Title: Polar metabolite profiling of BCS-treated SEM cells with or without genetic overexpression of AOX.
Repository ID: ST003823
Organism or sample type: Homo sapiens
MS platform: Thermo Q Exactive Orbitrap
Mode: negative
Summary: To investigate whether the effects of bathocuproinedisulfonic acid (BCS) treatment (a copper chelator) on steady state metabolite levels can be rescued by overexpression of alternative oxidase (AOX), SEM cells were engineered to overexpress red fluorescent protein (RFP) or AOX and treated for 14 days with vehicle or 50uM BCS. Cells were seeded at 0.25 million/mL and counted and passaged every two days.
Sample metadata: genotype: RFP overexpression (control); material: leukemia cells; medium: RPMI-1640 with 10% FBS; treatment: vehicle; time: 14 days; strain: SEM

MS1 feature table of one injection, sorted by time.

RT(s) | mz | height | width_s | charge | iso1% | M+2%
445 | 259.046 | 1.4e5 | 45 | - | - | -
445 | 182.999 | 1.4e5 | 29 | - | - | -
445 | 215.020 | 1.3e5 | 7 | - | - | -
445 | 205.160 | 1.1e5 | 35 | - | - | -
445 | 137.024 | 9.6e4 | 41 | - | - | -
445 | 135.945 | 9.4e4 | 50 | - | - | -
445 | 477.068 | 8.2e4 | 6 | - | - | -
445 | 219.014 | 8.1e4 | 19 | - | - | -
446 | 275.013 | 1.4e6 | 3 | 1 | 12 | -
446 | 362.993 | 1.3e6 | 3 | 1 | 16 | -
446 | 260.992 | 9.8e5 | 3 | 1 | 13 | -
446 | 274.000 | 8.2e5 | 3 | - | - | -
446 | 276.987 | 7.0e5 | 3 | - | - | -
446 | 273.976 | 6.6e5 | 4 | - | - | -
446 | 275.979 | 6.5e5 | 4 | - | - | -
446 | 303.974 | 6.1e5 | 3 | 1 | 17 | -
446 | 112.988 | 5.8e5 | 12 | - | - | -
446 | 228.012 | 5.4e5 | 4 | - | - | -
446 | 426.937 | 4.4e5 | 4 | 1 | 21 | -
446 | 332.062 | 3.5e5 | 3 | - | - | -
446 | 261.980 | 3.3e5 | 4 | - | - | -
446 | 232.974 | 3.2e5 | 4 | - | - | -
446 | 321.985 | 3.1e5 | 4 | - | - | -
446 | 277.995 | 2.4e5 | 4 | - | - | -
446 | 233.981 | 2.1e5 | 4 | - | - | -
446 | 245.015 | 1.7e5 | 4 | - | - | -
446 | 152.985 | 1.5e5 | 6 | - | - | -
446 | 245.981 | 1.5e5 | 4 | - | - | -
446 | 584.976 | 1.2e5 | 4 | - | - | -
446 | 159.030 | 9.2e4 | 7 | - | - | -
446 | 249.149 | 9.2e4 | 50 | - | - | -
446 | 134.046 | 8.5e4 | 19 | - | - | -
446 | 201.981 | 8.2e4 | 30 | - | - | -
446 | 167.038 | 6.7e4 | 7 | - | - | -
448 | 398.960 | 2.7e5 | 5 | - | - | -
448 | 395.169 | 2.3e5 | 4 | - | - | -
448 | 625.951 | 2.1e5 | 4 | 1 | 32 | -
448 | 351.978 | 1.4e5 | 3 | - | - | -
448 | 382.982 | 8.2e4 | 20 | - | - | -
448 | 111.009 | 1.2e6 | 15 | 1 | 8 | -
448 | 171.030 | 7.5e5 | 21 | 1 | 11 | -
448 | 124.022 | 4.1e5 | 56 | - | - | -
448 | 220.179 | 3.6e5 | 52 | - | - | -
448 | 127.999 | 3.0e5 | 42 | - | - | -
448 | 479.084 | 2.8e5 | 16 | - | - | -
448 | 476.085 | 2.2e5 | 10 | - | - | -
448 | 460.078 | 2.1e5 | 16 | - | - | -
448 | 462.077 | 2.0e5 | 12 | - | - | -
448 | 355.052 | 1.7e5 | 12 | - | - | -
448 | 303.035 | 1.6e5 | 22 | - | - | -
448 | 131.035 | 1.5e5 | 30 | - | - | -
448 | 487.093 | 1.5e5 | 18 | - | - | -
448 | 135.971 | 1.1e5 | 36 | - | - | -
448 | 144.111 | 9.1e4 | 30 | - | - | -
448 | 531.116 | 9.0e4 | 12 | - | - | -
448 | 118.014 | 9.0e4 | 30 | - | - | -
448 | 323.043 | 8.9e4 | 18 | - | - | -
448 | 443.012 | 7.7e4 | 15 | - | - | -
448 | 478.088 | 7.0e4 | 10 | - | - | -
449 | 375.074 | 7.9e4 | 12 | - | - | -
449 | 287.058 | 7.4e4 | 12 | - | - | -
449 | 453.088 | 1.5e5 | 15 | - | - | -
449 | 98.025 | 1.4e5 | 50 | - | - | -
449 | 356.998 | 1.3e5 | 29 | - | - | -
449 | 213.186 | 1.1e5 | 30 | - | - | -
449 | 219.032 | 8.9e4 | 6 | - | - | -
449 | 143.035 | 7.2e4 | 41 | - | - | -
449 | 269.212 | 7.0e4 | 9 | - | - | -
449 | 135.045 | 6.6e4 | 30 | - | - | -
451 | 99.009 | 1.2e6 | 9 | - | - | -
451 | 123.015 | 7.8e5 | 41 | - | - | -
451 | 297.047 | 4.3e5 | 51 | - | - | -
451 | 187.097 | 4.2e5 | 25 | - | - | -
451 | 305.032 | 2.7e5 | 14 | 1 | 17 | -
451 | 237.124 | 1.7e5 | 43 | 1 | 5 | 28
451 | 169.000 | 1.3e5 | 30 | - | - | -
451 | 424.054 | 1.3e5 | 36 | - | - | -
451 | 116.035 | 1.0e5 | 24 | - | - | -
451 | 250.144 | 8.4e4 | 35 | - | - | -
451 | 231.982 | 8.2e4 | 5 | - | - | -
451 | 152.980 | 7.9e4 | 30 | - | - | -
451 | 260.980 | 7.8e4 | 6 | - | - | -
451 | 207.034 | 6.8e4 | 21 | - | - | -
452 | 549.986 | 6.8e4 | 18 | - | - | -
452 | 469.083 | 6.6e4 | 19 | - | - | -
452 | 169.087 | 1.2e5 | 47 | - | - | -
452 | 96.977 | 1.0e5 | 30 | - | - | -
452 | 127.076 | 8.5e4 | 30 | - | - | -
454 | 135.030 | 1.2e6 | 21 | - | - | -
454 | 87.009 | 1.1e6 | 6 | - | - | -
454 | 206.030 | 1.1e6 | 30 | - | - | -
454 | 75.009 | 9.4e5 | 65 | - | - | -
454 | 165.019 | 2.5e5 | 63 | - | - | -
454 | 189.090 | 2.4e5 | 12 | - | - | -
454 | 185.082 | 1.3e5 | 47 | - | - | -
454 | 81.046 | 8.5e4 | 20 | - | - | -
454 | 84.009 | 8.4e4 | 6 | - | - | -
454 | 100.986 | 8.0e4 | 24 | - | - | -
455 | 406.043 | 3.9e5 | 35 | 1 | 13 | -
455 | 223.028 | 2.3e5 | 50 | - | - | -
455 | 72.993 | 1.2e5 | 30 | - | - | -
455 | 146.025 | 7.6e4 | 30 | - | - | -
457 | 425.056 | 1.3e5 | 15 | - | - | -
457 | 166.054 | 4.2e5 | 44 | - | - | -
457 | 347.026 | 2.7e5 | 32 | - | - | -
457 | 127.004 | 2.5e5 | 27 | - | - | -
457 | 162.041 | 2.0e5 | 56 | - | - | -
457 | 129.056 | 2.0e5 | 69 | - | - | -
457 | 405.048 | 1.5e5 | 26 | - | - | -
457 | 145.051 | 1.4e5 | 47 | - | - | -
457 | 291.008 | 1.4e5 | 26 | 1 | 17 | -
457 | 86.025 | 1.2e5 | 29 | - | - | -
457 | 170.994 | 1.2e5 | 18 | - | - | -
457 | 423.039 | 1.0e5 | 6 | - | - | -
457 | 100.012 | 7.9e4 | 11 | - | - | -
457 | 166.044 | 7.8e4 | 30 | - | - | -
457 | 257.030 | 7.4e4 | 6 | - | - | -
457 | 96.009 | 7.0e4 | 29 | - | - | -
458 | 172.958 | 8.8e4 | 17 | - | - | -
458 | 234.034 | 6.4e4 | 9 | - | - | -
460 | 229.986 | 1.0e6 | 3 | - | - | -
460 | 350.976 | 4.4e5 | 6 | - | - | -
460 | 586.992 | 4.3e5 | 6 | 1 | 22 | -
460 | 276.987 | 3.4e5 | 3 | - | - | -
460 | 426.937 | 2.9e5 | 6 | - | - | -
460 | 274.000 | 2.7e5 | 5 | - | - | -
460 | 275.979 | 2.4e5 | 5 | - | - | -
460 | 416.946 | 2.1e5 | 6 | - | - | -
460 | 303.974 | 2.1e5 | 2 | - | - | -
460 | 228.012 | 1.3e5 | 5 | - | - | -
460 | 149.045 | 1.2e5 | 23 | - | - | -
460 | 197.996 | 1.1e5 | 6 | - | - | -
460 | 120.999 | 1.0e5 | 15 | - | - | -
460 | 608.975 | 9.3e4 | 6 | - | - | -
460 | 277.994 | 8.7e4 | 6 | - | - | -
460 | 129.030 | 8.4e4 | 45 | - | - | -
460 | 261.995 | 7.9e4 | 6 | - | - | -
460 | 157.051 | 7.8e4 | 30 | - | - | -
460 | 93.019 | 7.8e4 | 23 | - | - | -
460 | 168.984 | 7.6e4 | 23 | - | - | -
460 | 93.001 | 7.1e4 | 29 | - | - | -
461 | 157.123 | 1.1e6 | 143 | - | - | -
461 | 330.047 | 1.7e5 | 17 | - | - | -
461 | 784.154 | 1.5e5 | 12 | 1 | 51 | -
461 | 173.082 | 9.1e4 | 30 | - | - | -
461 | 261.149 | 8.0e4 | 39 | - | - | -
461 | 221.030 | 6.5e4 | 3 | - | - | -
463 | 364.991 | 1.6e6 | 6 | - | - | -
463 | 260.992 | 4.2e5 | 6 | - | - | -
463 | 395.020 | 2.8e5 | 5 | - | - | -
463 | 625.951 | 2.5e5 | 5 | - | - | -
463 | 584.976 | 1.6e5 | 5 | - | - | -
463 | 321.985 | 1.1e5 | 8 | - | - | -
463 | 161.036 | 9.9e4 | 30 | - | - | -
463 | 161.045 | 8.5e4 | 32 | - | - | -
463 | 136.033 | 7.4e4 | 21 | - | - | -
464 | 401.057 | 5.2e5 | 44 | 1 | 16 | -
464 | 74.991 | 2.0e5 | 42 | - | - | -
464 | 191.039 | 1.8e5 | 21 | - | - | -
464 | 254.015 | 1.5e5 | 27 | - | - | -
464 | 193.072 | 1.4e5 | 12 | - | - | -
464 | 197.977 | 1.2e5 | 6 | - | - | -
464 | 390.982 | 1.1e5 | 32 | - | - | -
464 | 313.003 | 7.1e4 | 27 | - | - | -
464 | 398.057 | 6.9e4 | 45 | - | - | -
464 | 130.998 | 6.7e4 | 11 | - | - | -
464 | 201.077 | 6.5e4 | 18 | - | - | -
466 | 372.971 | 1.9e5 | 45 | 1 | 8 | -
466 | 142.014 | 6.7e4 | 14 | - | - | -
466 | 155.071 | 6.4e4 | 8 | - | - | -
467 | 110.025 | 2.9e5 | 62 | - | - | -
467 | 76.970 | 2.7e5 | 51 | - | - | -
467 | 422.003 | 1.3e5 | 47 | 1 | 32 | -
467 | 505.064 | 8.8e4 | 23 | - | - | -
467 | 133.014 | 7.0e4 | 23 | - | - | -
467 | 319.987 | 6.5e4 | 15 | - | - | -
469 | 78.919 | 1.5e5 | 6 | - | - | -
469 | 366.996 | 1.3e5 | 24 | - | - | -
469 | 210.034 | 1.1e5 | 30 | - | - | -
469 | 166.040 | 1.0e5 | 29 | - | - | -
469 | 149.009 | 8.5e4 | 24 | - | - | -
469 | 189.052 | 7.3e4 | 14 | - | - | -
469 | 563.949 | 6.9e4 | 20 | - | - | -
469 | 386.034 | 6.6e4 | 22 | - | - | -
469 | 152.035 | 6.4e4 | 17 | - | - | -
470 | 404.044 | 9.7e4 | 28 | - | - | -
471 | 270.945 | 1.5e6 | 9 | 1 | 6 | 95
471 | 87.009 | 1.1e6 | 26 | - | - | -
471 | 382.063 | 2.9e5 | 29 | - | - | -
471 | 323.062 | 2.8e5 | 18 | - | - | -
471 | 408.046 | 2.5e5 | 48 | - | - | -
471 | 379.069 | 2.3e5 | 26 | - | - | -
471 | 403.061 | 1.9e5 | 21 | 1 | 24 | -
471 | 364.052 | 1.6e5 | 21 | - | - | -
471 | 80.917 | 1.6e5 | 8 | - | - | -
471 | 163.061 | 1.3e5 | 42 | - | - | -
471 | 243.051 | 1.2e5 | 29 | - | - | -
471 | 92.021 | 1.1e5 | 47 | - | - | -
471 | 235.170 | 1.0e5 | 21 | - | - | -
471 | 199.097 | 6.7e4 | 30 | - | - | -
471 | 245.043 | 6.7e4 | 6 | - | - | -
472 | 399.041 | 6.7e4 | 24 | - | - | -
472 | 143.071 | 1.6e5 | 63 | - | - | -
472 | 113.024 | 1.1e5 | 44 | - | - | -
472 | 397.079 | 9.4e4 | 15 | - | - | -
473 | 325.184 | 4.1e5 | 3 | 1 | 17 | -
473 | 311.169 | 4.0e5 | 3 | 1 | 19 | -
473 | 339.200 | 1.8e5 | 3 | - | - | -
473 | 297.153 | 1.3e5 | 3 | - | - | -
473 | 394.910 | 1.1e5 | 8 | - | - | -
473 | 395.019 | 1.0e5 | 6 | - | - | -
473 | 265.148 | 7.3e4 | 6 | - | - | -
474 | 365.993 | 1.0e6 | 30 | - | - | -
474 | 260.993 | 9.4e5 | 4 | - | - | -
474 | 80.965 | 8.4e5 | 45 | - | - | -
474 | 115.076 | 7.8e5 | 143 | - | - | -
474 | 171.139 | 4.5e5 | 138 | - | - | -
474 | 416.946 | 3.8e5 | 4 | - | - | -
474 | 625.952 | 3.6e5 | 5 | - | - | -
474 | 101.061 | 2.9e5 | 138 | - | - | -
474 | 228.012 | 2.4e5 | 5 | - | - | -
474 | 398.957 | 2.4e5 | 3 | - | - | -
474 | 93.034 | 2.4e5 | 48 | - | - | -
474 | 73.029 | 2.4e5 | 63 | - | - | -
474 | 151.040 | 2.1e5 | 56 | - | - | -
474 | 170.008 | 1.9e5 | 60 | - | - | -
474 | 281.248 | 1.8e5 | 8 | - | - | -
474 | 88.988 | 1.6e5 | 44 | - | - | -
474 | 168.008 | 1.6e5 | 12 | - | - | -
474 | 118.041 | 1.6e5 | 14 | - | - | -
474 | 185.155 | 1.6e5 | 41 | - | - | -
474 | 201.040 | 1.5e5 | 50 | - | - | -
474 | 116.983 | 1.5e5 | 35 | - | - | -
474 | 185.112 | 1.4e5 | 41 | - | - | -
474 | 325.998 | 1.4e5 | 4 | - | - | -
474 | 578.931 | 1.4e5 | 8 | 1 | 21 | 12
474 | 297.883 | 1.3e5 | 6 | - | - | -
474 | 298.047 | 1.3e5 | 6 | - | - | -
474 | 371.066 | 1.2e5 | 52 | - | - | -
474 | 248.080 | 1.1e5 | 5 | - | - | -
474 | 295.885 | 1.1e5 | 8 | - | - | -
474 | 127.040 | 1.0e5 | 33 | - | - | -
474 | 372.066 | 1.0e5 | 3 | - | - | -
474 | 407.027 | 1.0e5 | 6 | - | - | -
474 | 321.000 | 9.5e4 | 9 | - | - | -
474 | 311.296 | 9.5e4 | 5 | - | - | -
474 | 294.179 | 9.5e4 | 5 | - | - | -
474 | 419.988 | 9.4e4 | 33 | - | - | -
474 | 207.014 | 8.9e4 | 23 | - | - | -
474 | 322.004 | 8.4e4 | 5 | - | - | -
474 | 291.160 | 8.0e4 | 5 | - | - | -
474 | 131.071 | 7.9e4 | 21 | - | - | -
475 | 276.987 | 7.4e5 | 6 | - | - | -
475 | 350.975 | 7.1e5 | 3 | - | - | -
475 | 275.979 | 7.0e5 | 5 | - | - | -
475 | 426.937 | 5.6e5 | 3 | - | - | -
475 | 273.976 | 5.5e5 | 3 | - | - | -
475 | 122.991 | 4.7e5 | 8 | - | - | -
475 | 110.991 | 4.1e5 | 6 | - | - | -
475 | 274.000 | 3.8e5 | 5 | 1 | 10 | -
475 | 321.985 | 3.8e5 | 5 | - | - | -
475 | 586.992 | 3.7e5 | 5 | 1 | 23 | -
475 | 275.013 | 3.6e5 | 5 | 1 | 16 | -
475 | 362.993 | 3.1e5 | 5 | 1 | 16 | -
475 | 366.986 | 2.4e5 | 6 | 1 | 22 | -
475 | 584.976 | 1.8e5 | 5 | - | - | -
475 | 277.943 | 7.1e4 | 23 | - | - | -
477 | 179.056 | 1.6e5 | 20 | - | - | -
477 | 135.971 | 1.1e5 | 15 | - | - | -
477 | 144.030 | 8.6e4 | 18 | - | - | -
477 | 169.000 | 8.6e4 | 6 | - | - | -
477 | 337.022 | 8.0e4 | 15 | - | - | -
477 | 166.040 | 7.4e4 | 8 | - | - | -
477 | 253.093 | 6.5e4 | 11 | - | - | -
477 | 201.113 | 6.4e4 | 9 | - | - | -
478 | 364.991 | 1.6e6 | 3 | - | - | -
478 | 112.988 | 7.0e5 | 9 | - | - | -
478 | 381.031 | 2.6e5 | 12 | - | - | -
478 | 426.070 | 2.4e5 | 25 | - | - | -
478 | 341.975 | 2.3e5 | 26 | - | - | -
478 | 427.053 | 2.3e5 | 39 | - | - | -
478 | 95.980 | 1.7e5 | 53 | - | - | -
478 | 407.063 | 1.5e5 | 26 | - | - | -
478 | 86.025 | 9.5e4 | 14 | - | - | -
478 | 134.046 | 7.7e4 | 11 | - | - | -
478 | 93.001 | 7.1e4 | 9 | - | - | -
478 | 146.025 | 7.0e4 | 15 | - | - | -
478 | 189.052 | 6.8e4 | 8 | - | - | -
478 | 183.012 | 6.4e4 | 18 | - | - | -
480 | 351.074 | 2.0e5 | 12 | - | - | -
480 | 419.068 | 1.2e5 | 41 | - | - | -
480 | 158.127 | 1.0e5 | 14 | - | - | -
480 | 114.019 | 9.2e4 | 8 | - | - | -
480 | 213.186 | 7.6e4 | 11 | - | - | -
480 | 153.019 | 6.6e4 | 6 | - | - | -
480 | 155.071 | 6.5e4 | 8 | - | - | -
481 | 247.994 | 1.6e5 | 12 | - | - | -
481 | 178.992 | 1.3e5 | 9 | - | - | -
481 | 84.009 | 7.7e4 | 11 | - | - | -
483 | 380.064 | 5.1e5 | 15 | - | - | -
483 | 111.020 | 2.3e5 | 14 | - | - | -
483 | 379.032 | 1.3e5 | 12 | - | - | -
483 | 96.977 | 1.2e5 | 17 | - | - | -
483 | 153.067 | 8.2e4 | 6 | - | - | -
484 | 257.981 | 1.0e6 | 3 | - | - | -
484 | 160.991 | 8.5e5 | 20 | - | - | -
484 | 287.052 | 7.9e5 | 9 | 1 | 10 | 7
484 | 353.008 | 2.4e5 | 9 | 1 | 13 | -
484 | 259.984 | 1.8e5 | 3 | - | - | -
484 | 477.069 | 1.3e5 | 12 | 1 | 23 | -
484 | 361.057 | 1.2e5 | 13 | - | - | -
484 | 327.047 | 1.0e5 | 9 | - | - | -
484 | 274.000 | 1.0e5 | 6 | - | - | -
484 | 127.076 | 7.2e4 | 11 | - | - | -
484 | 144.111 | 6.8e4 | 11 | - | - | -
484 | 226.907 | 6.4e4 | 6 | - | - | -
485 | 362.040 | 9.1e5 | 14 | - | - | -
485 | 380.051 | 5.3e5 | 14 | - | - | -
485 | 378.049 | 4.1e5 | 14 | - | - | -
485 | 393.048 | 1.4e5 | 9 | - | - | -
485 | 433.080 | 7.9e4 | 15 | - | - | -
485 | 421.043 | 7.1e4 | 9 | - | - | -
486 | 197.808 | 4.5e5 | 18 | - | - | -
486 | 349.014 | 4.4e5 | 9 | 1 | 18 | -
486 | 362.053 | 3.5e5 | 15 | - | - | -
486 | 227.008 | 1.7e5 | 9 | - | - | -
486 | 377.053 | 1.6e5 | 12 | - | - | -
486 | 175.013 | 1.3e5 | 11 | - | - | -
486 | 185.987 | 1.1e5 | 27 | - | - | -
486 | 351.038 | 9.2e4 | 9 | - | - | -
486 | 395.064 | 8.2e4 | 14 | - | - | -
486 | 118.014 | 7.5e4 | 14 | - | - | -
486 | 185.118 | 7.0e4 | 14 | - | - | -
486 | 131.023 | 7.0e4 | 8 | - | - | -
486 | 518.963 | 6.6e4 | 12 | - | - | -
486 | 214.996 | 6.6e4 | 6 | - | - | -
487 | 291.053 | 2.9e5 | 12 | - | - | -
487 | 345.027 | 2.4e5 | 9 | - | - | -
487 | 257.981 | 1.4e6 | 3 | 1 | 12 | 13
487 | 306.985 | 1.3e6 | 3 | 1 | 11 | 13
487 | 364.991 | 6.0e5 | 6 | - | - | -
487 | 365.054 | 5.4e5 | 15 | 1 | 15 | -
487 | 195.811 | 3.2e5 | 20 | - | - | -
487 | 382.051 | 3.1e5 | 15 | - | - | -
487 | 305.023 | 2.6e5 | 8 | - | - | -
487 | 199.805 | 1.9e5 | 23 | - | - | -
487 | 357.056 | 1.8e5 | 12 | - | - | -
487 | 350.975 | 1.7e5 | 3 | - | - | -
487 | 220.983 | 1.6e5 | 11 | - | - | -
487 | 162.968 | 1.1e5 | 9 | - | - | -
487 | 185.082 | 1.1e5 | 17 | - | - | -
487 | 88.040 | 1.0e5 | 8 | - | - | -
487 | 169.087 | 8.8e4 | 15 | - | - | -
487 | 359.048 | 8.7e4 | 8 | - | - | -
487 | 366.074 | 7.7e4 | 6 | - | - | -
487 | 319.048 | 7.2e4 | 10 | - | - | -
487 | 441.050 | 7.0e4 | 6 | - | - | -
487 | 130.998 | 6.7e4 | 17 | - | - | -
487 | 266.002 | 6.7e4 | 8 | - | - | -
487 | 201.077 | 6.6e4 | 11 | - | - | -
488 | 376.050 | 1.3e5 | 17 | - | - | -
489 | 87.009 | 9.6e5 | 5 | - | - | -
489 | 167.021 | 5.0e5 | 9 | - | - | -
489 | 71.014 | 4.3e5 | 5 | - | - | -
489 | 163.016 | 3.0e5 | 11 | - | - | -
489 | 163.030 | 3.0e5 | 14 | - | - | -
489 | 367.069 | 2.5e5 | 8 | - | - | -
489 | 266.998 | 2.3e5 | 10 | - | - | -
489 | 257.041 | 2.0e5 | 8 | - | - | -
489 | 315.033 | 1.5e5 | 15 | - | - | -
489 | 377.034 | 1.4e5 | 13 | - | - | -
489 | 364.057 | 1.4e5 | 5 | - | - | -
489 | 365.013 | 1.3e5 | 5 | - | - | -
489 | 331.053 | 8.0e4 | 7 | - | - | -
490 | 421.073 | 1.2e5 | 9 | - | - | -
490 | 257.981 | 9.6e5 | 3 | - | - | -
490 | 163.018 | 5.6e5 | 6 | - | - | -
490 | 195.051 | 4.8e5 | 11 | - | - | -
490 | 307.989 | 2.2e5 | 3 | - | - | -
490 | 353.036 | 2.2e5 | 14 | - | - | -
490 | 201.052 | 2.1e5 | 11 | - | - | -
490 | 189.021 | 1.5e5 | 15 | - | - | -
490 | 394.008 | 1.5e5 | 7 | - | - | -
490 | 290.056 | 9.6e4 | 9 | - | - | -
490 | 222.981 | 8.9e4 | 5 | - | - | -
490 | 397.008 | 7.7e4 | 15 | - | - | -
490 | 382.964 | 6.9e4 | 17 | - | - | -
490 | 378.013 | 6.5e4 | 8 | - | - | -
492 | 349.039 | 6.2e5 | 8 | 1 | 16 | -
492 | 213.981 | 5.9e5 | 74 | - | - | -
492 | 211.001 | 5.1e5 | 9 | - | - | -
492 | 380.986 | 4.5e5 | 11 | 1 | 20 | 18
492 | 329.073 | 4.2e5 | 5 | - | - | -
492 | 373.062 | 2.9e5 | 15 | 1 | 21 | -
492 | 173.082 | 1.9e5 | 12 | - | - | -
492 | 134.987 | 1.5e5 | 7 | - | - | -
492 | 395.044 | 1.5e5 | 8 | - | - | -
492 | 446.990 | 1.1e5 | 15 | - | - | -
492 | 132.868 | 9.5e4 | 23 | - | - | -
492 | 293.068 | 9.1e4 | 7 | - | - | -
